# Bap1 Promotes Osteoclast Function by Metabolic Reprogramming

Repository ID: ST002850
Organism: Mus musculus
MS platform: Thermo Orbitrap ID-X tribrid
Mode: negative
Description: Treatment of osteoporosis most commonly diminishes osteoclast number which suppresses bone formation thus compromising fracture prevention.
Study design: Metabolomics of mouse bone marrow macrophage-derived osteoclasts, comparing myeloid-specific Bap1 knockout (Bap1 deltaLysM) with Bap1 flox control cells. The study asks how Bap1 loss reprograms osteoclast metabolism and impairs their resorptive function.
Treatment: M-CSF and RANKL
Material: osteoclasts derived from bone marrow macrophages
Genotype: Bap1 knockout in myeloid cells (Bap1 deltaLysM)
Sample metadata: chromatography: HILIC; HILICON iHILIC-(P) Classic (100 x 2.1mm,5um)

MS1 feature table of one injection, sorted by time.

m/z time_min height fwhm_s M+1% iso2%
100.004 7.30 2.0e3 64 - -
140.917 7.30 1.8e3 41 - -
136.051 7.30 1.8e3 47 - -
232.925 7.30 1.4e3 11 - -
255.225 7.30 1.3e3 23 - -
344.110 7.30 1.3e3 17 - -
629.130 7.34 1.0e4 10 - -
336.051 7.34 1.0e4 10 - -
294.083 7.34 9.3e3 10 - -
453.076 7.34 4.9e3 8 - -
319.162 7.34 4.4e3 10 - -
156.041 7.34 1.8e3 30 - -
94.013 7.34 1.5e3 53 - -
148.061 7.34 1.4e3 79 - -
118.998 7.37 2.1e4 8 - -
99.020 7.37 1.8e4 13 - -
91.030 7.37 1.7e4 10 - -
629.137 7.37 1.1e4 10 - -
175.036 7.37 6.6e3 10 - -
319.044 7.37 4.6e3 13 - -
107.036 7.37 2.1e3 19 - -
133.052 7.37 1.7e3 17 - -
148.044 7.37 1.5e3 27 - -
587.031 7.40 1.1e4 11 13 -
95.980 7.40 1.1e4 15 - -
80.965 7.40 9.1e3 17 - -
282.522 7.40 4.5e3 11 - -
649.084 7.40 3.6e3 10 - -
283.098 7.40 2.4e3 10 - -
149.009 7.40 2.4e3 10 - -
685.010 7.40 2.3e3 11 - -
174.986 7.40 1.8e3 47 - -
172.063 7.40 1.4e3 45 - -
184.098 7.40 1.2e3 32 - -
282.020 7.43 3.4e4 10 - -
166.054 7.43 2.3e4 152 7 -
324.037 7.43 5.3e3 10 - -
237.125 7.43 4.3e3 84 - -
126.020 7.43 1.7e3 72 - -
396.054 7.43 1.5e3 8 - -
